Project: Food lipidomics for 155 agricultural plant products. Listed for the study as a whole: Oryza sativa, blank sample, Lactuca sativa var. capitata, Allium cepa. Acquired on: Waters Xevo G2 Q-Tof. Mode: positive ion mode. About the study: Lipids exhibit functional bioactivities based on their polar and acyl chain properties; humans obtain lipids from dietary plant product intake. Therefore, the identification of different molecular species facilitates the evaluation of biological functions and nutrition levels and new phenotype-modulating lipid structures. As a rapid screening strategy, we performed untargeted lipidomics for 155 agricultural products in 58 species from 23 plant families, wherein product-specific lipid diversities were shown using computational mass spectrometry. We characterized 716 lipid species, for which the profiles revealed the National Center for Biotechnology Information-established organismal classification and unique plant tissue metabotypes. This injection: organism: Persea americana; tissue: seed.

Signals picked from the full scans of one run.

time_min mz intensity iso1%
9.94 974.9179 7.7e2 56
9.94 1074.9597 4.9e2 -
9.94 996.9194 4.1e2 -
9.94 696.6812 8.0e2 -
9.94 964.8147 5.5e2 -
9.94 398.3933 5.5e2 -
9.95 219.1734 3.9e2 -
9.96 1027.9463 7.1e2 -
9.96 920.8619 3.4e2 -
9.97 964.8506 6.8e2 -
9.97 947.8873 3.5e2 -
9.98 848.7727 5.6e2 -
9.98 877.7950 4.3e2 -
9.98 392.2954 4.2e2 -
9.98 1015.9036 4.6e2 -
9.98 338.3346 3.8e2 -
9.99 1026.9279 1.4e3 -
9.99 188.9593 1.1e3 -
9.99 125.1086 5.5e2 -
9.99 989.8387 9.7e2 -
9.99 987.8996 9.1e2 -
9.99 111.0904 5.1e2 -
9.99 920.8335 5.0e2 -
9.99 1012.9328 4.1e2 97
10.00 450.3553 3.4e2 -
10.00 149.0241 1.2e3 -
10.00 1001.9373 1.1e3 38
10.00 962.8956 4.6e2 -
10.00 139.1209 4.1e2 -
10.01 986.8899 1.4e3 -
10.01 963.8378 6.6e2 50
10.01 690.5114 4.5e2 -
10.01 1028.9200 4.5e2 59
10.01 128.1090 4.0e2 -
10.01 199.1616 3.8e2 -
10.01 997.9003 1.4e3 47
10.01 1025.9076 9.5e2 -
10.01 1027.9386 4.8e2 -
10.01 1038.9053 3.5e2 -
10.02 147.9308 1.2e3 -
10.02 169.1334 1.1e3 -
10.02 921.8710 7.5e2 -
10.02 1001.9152 6.2e2 -
10.02 1038.9294 3.2e2 65
10.03 996.8940 1.4e3 -
10.03 1026.9544 5.2e2 -
10.03 151.1222 5.1e2 -
10.03 279.1569 4.9e2 -
10.03 902.8201 4.2e2 -
10.03 963.8141 3.7e2 37
10.03 961.9051 5.0e2 -
10.03 1010.9155 6.7e2 -
10.03 183.1490 3.9e2 -
10.03 850.7858 3.4e2 -
10.04 190.9576 1.2e3 -
10.04 920.8600 1.2e3 50
10.04 279.1632 6.0e2 -
10.04 207.1578 5.2e2 -
10.04 876.8077 4.7e2 -
10.04 1037.9030 3.6e2 -
10.04 1053.9422 3.5e2 -
10.04 139.1251 3.4e2 -
10.05 920.8982 6.3e2 -
10.05 129.1042 3.5e2 -
10.06 301.2200 7.4e2 -
10.06 998.9183 5.8e2 -
10.06 125.1061 4.6e2 -
10.06 171.1508 4.6e2 -
10.06 1011.9103 6.6e2 -
10.07 960.8807 4.1e2 -
10.07 1010.8866 1.7e3 -
10.07 973.8950 7.3e2 -
10.07 989.8410 5.9e2 -
10.07 857.7389 3.8e2 -
10.08 999.9108 4.1e2 91
10.08 137.1075 3.7e2 -
10.08 1038.9364 4.4e2 -
10.09 170.1291 1.4e3 -
10.09 986.8915 1.3e3 -
10.09 1059.9916 8.5e2 -
10.09 147.9338 1.1e3 -
10.09 167.0346 6.0e2 -
10.09 111.0930 5.5e2 -
10.10 958.8913 9.1e2 -
10.10 996.8900 4.9e2 -
10.10 990.8452 4.1e2 -
10.10 1011.9146 9.8e2 -
10.10 876.7854 4.8e2 -
10.10 874.7885 3.5e2 -
10.10 1054.9676 3.9e2 -
10.11 125.1094 6.9e2 -
10.11 810.7466 5.7e2 -
10.11 1013.9221 4.8e2 43
10.11 427.3776 1.1e3 -
10.11 1012.9330 9.5e2 73
10.11 1055.9333 5.1e2 -
10.11 1054.9276 3.7e2 -
10.11 1005.8201 3.7e2 -
10.12 990.8735 5.9e2 -
10.12 155.1179 3.9e2 -
10.12 1055.9639 3.3e2 50
10.12 1026.9338 1.5e3 53
10.12 988.8917 6.6e2 -
10.13 1010.9102 1.4e3 -
10.13 1059.0017 8.3e2 -
10.13 157.1332 4.0e2 -
10.13 1052.9542 3.3e2 -
10.14 973.9115 6.8e2 -
10.14 1100.9680 6.4e2 -
10.14 989.9490 8.2e2 19
10.14 1012.9080 6.0e2 -
10.14 167.0369 5.5e2 -
10.14 1060.0068 4.7e2 -
10.14 1011.8894 4.6e2 -
10.14 1028.9387 5.2e2 51
10.14 989.8405 5.1e2 96
10.14 908.8728 3.2e2 -
10.15 171.1519 4.0e2 -
10.15 1058.9785 7.4e2 -
10.15 128.1038 3.5e2 -
10.16 1010.8911 8.4e2 -
10.16 988.9093 6.3e2 -
10.16 850.7942 4.1e2 -
10.16 1287.0879 3.5e2 -
10.16 959.8737 3.3e2 -
10.16 1011.9244 7.0e2 -
10.16 998.9152 6.6e2 -
10.16 716.5241 3.6e2 -
10.17 147.9308 1.4e3 -
10.17 986.9082 1.1e3 -
10.17 1014.9403 7.6e2 -
10.17 987.8800 4.4e2 -
10.17 287.2269 4.2e2 -
10.17 949.8812 4.1e2 -
10.17 118.0861 4.1e2 -
10.18 999.9039 4.0e2 -
10.18 975.9092 3.8e2 -
10.18 1042.9342 3.3e2 -
10.18 188.9581 1.1e3 -
10.18 149.0243 1.1e3 -
10.18 1000.9137 4.8e2 -
10.18 301.2076 4.4e2 -
10.19 147.9331 8.3e2 -
10.19 391.2661 5.0e2 -
10.19 279.1595 6.7e2 -
10.19 125.1066 5.0e2 -
10.20 301.2227 4.6e2 -
10.20 190.9573 9.7e2 -
10.20 427.3792 6.4e2 -
10.20 167.0399 4.2e2 -
10.21 1013.9188 9.1e2 -
10.21 199.1665 7.2e2 -
10.21 111.0956 5.4e2 -
10.21 171.1540 3.4e2 -
10.21 139.0427 5.0e2 -
10.21 391.2866 1.7e3 24
10.21 998.9038 6.2e2 77
10.21 169.1344 6.0e2 -
10.22 170.1303 9.0e2 -
10.22 1026.9452 3.7e2 -
10.22 129.1052 5.5e2 -
10.23 1013.9359 6.1e2 -
10.23 975.8899 4.7e2 -
10.23 908.8597 3.7e2 -
10.23 1014.9609 6.1e2 -
10.23 1001.9244 5.1e2 -
10.24 1012.9072 3.8e2 -
10.24 183.1488 5.2e2 -
10.25 999.8945 6.2e2 -
10.25 1014.9204 9.1e2 -
10.25 149.0266 8.7e2 -
10.25 1001.9026 7.6e2 -
10.26 207.1585 5.3e2 -
10.26 392.2941 4.1e2 -
10.26 1000.9275 4.1e2 -
10.27 1010.9130 9.8e2 -
10.27 1003.9375 3.8e2 -
10.27 796.7363 4.4e2 -
10.27 147.9335 1.0e3 -
10.27 427.3745 7.1e2 -
10.28 169.1352 9.4e2 -
10.28 986.8931 8.4e2 -
10.28 171.1447 8.3e2 -
10.28 976.9075 7.3e2 -
10.28 975.9037 6.9e2 -
10.28 998.9223 5.3e2 -
10.28 392.2840 4.6e2 -
10.28 939.8624 3.6e2 -
10.29 962.8981 1.0e3 -
10.29 974.9081 5.4e2 -
10.29 1011.9359 4.8e2 -
10.29 183.1512 4.2e2 -
10.29 158.1543 3.4e2 -
10.29 999.8884 4.9e2 -
10.30 279.1587 9.3e2 -
10.30 1011.8825 7.7e2 -
10.30 153.1281 6.0e2 -
10.30 1027.9237 5.6e2 -
10.30 876.8074 4.3e2 -
10.30 973.8792 3.8e2 -
10.30 977.9238 3.3e2 -
10.30 139.1250 4.9e2 -
10.30 1011.9173 4.3e2 -
10.30 207.1592 3.4e2 -
10.31 129.0997 3.8e2 -
10.31 125.1069 3.6e2 -
10.31 988.9260 8.2e2 -
10.31 129.1034 7.6e2 -
10.32 1001.9215 1.3e3 -
10.32 962.8754 8.1e2 -
10.32 1000.9068 4.2e2 -
10.32 450.3649 4.0e2 -
10.32 1004.9299 3.4e2 -
10.32 170.1305 1.3e3 -
10.33 935.8876 8.9e2 -
10.33 965.8552 5.0e2 -
10.33 976.9318 6.8e2 -
10.33 118.0880 4.3e2 -
10.34 963.9057 6.7e2 -
10.34 693.7293 6.6e2 -
10.34 155.1195 3.4e2 -
10.34 719.7445 6.6e2 -
10.34 139.1216 3.4e2 -
10.34 1040.9308 7.2e2 -
10.35 962.8964 1.3e3 -
10.35 1000.9367 7.0e2 -
10.35 427.3876 6.0e2 -
10.35 125.1061 4.3e2 -
10.35 413.2607 3.5e2 -
10.35 392.2944 3.5e2 -
10.35 183.1479 6.7e2 -
10.35 1029.9414 5.6e2 -
10.36 1003.9225 7.9e2 -
10.36 392.2882 3.9e2 -
10.37 1039.9313 5.0e2 -
10.37 1003.9404 4.0e2 -
10.37 241.2009 7.5e2 -
10.37 720.7441 5.0e2 -
10.37 167.0331 4.5e2 -
10.37 1012.9020 4.2e2 -
10.38 188.9589 1.2e3 -
10.38 1000.9100 7.5e2 -
10.38 719.7526 6.8e2 -
10.38 279.1582 6.0e2 -
10.38 427.3752 5.8e2 -
10.38 207.1570 4.7e2 -
10.38 1012.9627 8.2e2 -
10.38 128.1022 5.2e2 -
10.38 701.6994 4.6e2 -
10.39 137.1070 3.8e2 -
10.39 125.1090 7.6e2 -
10.40 718.7407 1.5e3 -
10.40 1002.9311 9.0e2 -
10.40 719.7414 1.7e3 -
10.40 111.0927 6.3e2 -
10.40 207.1611 4.9e2 -
10.40 151.1241 4.0e2 -
10.41 1027.9458 7.5e2 -
10.41 301.2157 5.5e2 -
10.41 167.0372 4.1e2 -
10.41 720.7555 3.9e2 -
10.41 965.8661 3.8e2 -
10.41 1030.9370 3.4e2 -
10.41 675.7057 5.3e2 -
10.41 1041.9453 3.6e2 -
10.42 962.9135 1.1e3 -
10.42 1012.9229 1.4e3 -
10.42 149.9351 6.1e2 -
10.42 992.8544 4.2e2 -
10.43 1014.9283 8.5e2 -
10.43 989.8985 4.6e2 -
10.43 875.7987 3.5e2 -
10.43 989.9188 5.8e2 -
10.44 744.7648 7.6e2 -
10.44 139.1220 4.6e2 -
10.45 1027.9300 9.3e2 -
10.45 392.2876 6.4e2 -
10.45 156.1101 4.3e2 -
10.45 147.9316 1.2e3 -
10.45 171.1466 5.4e2 -
10.45 139.1260 4.1e2 -
10.45 874.7822 4.8e2 -
10.45 693.7318 4.3e2 -
10.46 744.7766 7.3e2 -
10.46 183.1512 4.7e2 -
10.46 1001.9145 4.2e2 -
10.46 1013.9320 8.9e2 -
10.46 992.8847 4.9e2 -
10.46 962.9117 3.7e2 -
10.46 991.8776 3.6e2 -
10.47 1028.9592 1.7e3 41
10.47 171.1522 8.1e2 -
10.47 1039.9542 5.0e2 -
10.47 999.9108 3.7e2 -
10.47 129.1040 1.1e3 -
10.47 989.9320 5.8e2 46
10.48 125.1070 4.5e2 -
10.48 871.5694 3.5e2 -
10.48 948.8985 9.9e2 -
10.48 1014.9024 3.3e2 -
10.49 922.8815 6.8e2 -
10.49 745.7777 4.9e2 -
10.49 427.3795 6.6e2 -
10.49 1027.9580 5.4e2 -
10.50 744.7599 6.8e2 -
10.50 1029.9535 5.8e2 -
10.50 217.1112 4.3e2 -
10.50 450.3438 3.2e2 -
10.51 949.8974 1.1e3 -
10.51 279.1654 4.6e2 -
10.51 392.2821 4.6e2 -
10.51 219.1726 3.5e2 -
10.51 151.1254 3.5e2 -
10.51 170.1289 1.1e3 -
10.51 167.0343 5.5e2 -
10.52 989.9178 4.6e2 -
10.52 922.8576 3.8e2 -
10.52 169.1344 1.2e3 -
10.53 948.8972 1.6e3 -
10.53 987.9366 1.5e3 -
10.53 171.1503 6.4e2 -
10.53 118.0856 5.9e2 -
10.53 989.9295 5.5e2 -
10.54 188.9579 1.1e3 -
10.54 183.1487 7.1e2 -
10.54 413.2697 3.4e2 -
10.54 1015.9137 4.9e2 -
10.55 991.9331 3.4e2 -
10.55 147.9334 1.4e3 -
10.55 155.1172 3.6e2 -
10.56 301.2171 5.5e2 -
10.56 449.3435 3.6e2 -
10.57 975.9067 1.1e3 -
10.57 190.9581 9.2e2 -
10.57 149.9364 7.2e2 -
10.57 338.3453 4.4e2 -
10.57 199.1734 4.3e2 -
10.57 989.9099 3.5e2 -
10.58 1012.9249 1.5e3 -
10.58 876.7973 3.7e2 -
10.59 139.1244 5.6e2 -
10.59 427.3753 4.4e2 -
10.59 948.8777 4.1e2 -
10.59 1589.4723 6.3e2 -
10.59 151.1238 5.2e2 -
10.60 1013.9361 1.2e3 -
10.60 199.1691 6.3e2 -
10.60 987.9194 5.6e2 -
10.60 241.2044 3.8e2 -
10.60 427.3890 3.5e2 -
10.60 690.5066 3.7e2 -
10.60 139.1217 3.4e2 -
10.61 975.9235 9.4e2 59
10.61 1016.9352 5.3e2 -
10.61 114.0926 4.6e2 -
10.62 1054.9644 3.3e2 -
10.63 975.9078 1.3e3 -
10.63 1013.9184 1.2e3 -
10.63 1016.9568 4.9e2 -
10.63 872.7862 4.1e2 -
10.64 279.1658 7.5e2 -
10.64 301.2214 4.5e2 -
10.64 167.0377 4.3e2 -
10.64 149.0246 1.4e3 -
10.64 219.1764 4.6e2 -
10.64 392.2840 6.8e2 -
10.64 1017.9577 4.3e2 -
10.65 427.3813 5.7e2 -
10.65 428.3828 3.8e2 -
10.65 974.9119 1.3e3 -
10.65 1054.9467 3.7e2 -
10.65 251.1863 3.6e2 -
10.66 111.0869 7.9e2 -
10.66 936.8732 7.3e2 -
10.66 156.1420 5.0e2 -
10.66 1014.9429 8.0e2 -
10.66 1012.9536 5.4e2 -
10.66 338.3435 3.4e2 -
10.67 171.1519 5.3e2 -
10.67 207.1602 4.0e2 -
10.67 169.1348 1.2e3 -
10.67 111.0928 8.0e2 -
10.67 151.1268 4.3e2 -
10.67 1002.9528 4.0e2 -
10.67 149.0289 5.0e2 -
10.68 209.0765 5.7e2 -
10.68 392.2913 5.5e2 -
10.68 877.8100 4.3e2 -
10.69 188.9565 8.7e2 -
10.69 188.9602 9.2e2 -
10.69 111.1173 7.3e2 -
10.69 1042.9553 5.9e2 -
10.69 139.1241 4.8e2 -
10.69 427.3883 4.0e2 -
10.70 1002.9376 6.9e2 -
10.70 167.0354 5.0e2 -
10.70 1129.0342 3.8e2 -
10.70 978.9346 3.6e2 -
10.70 1000.9268 1.8e3 -
10.71 129.1037 6.2e2 -
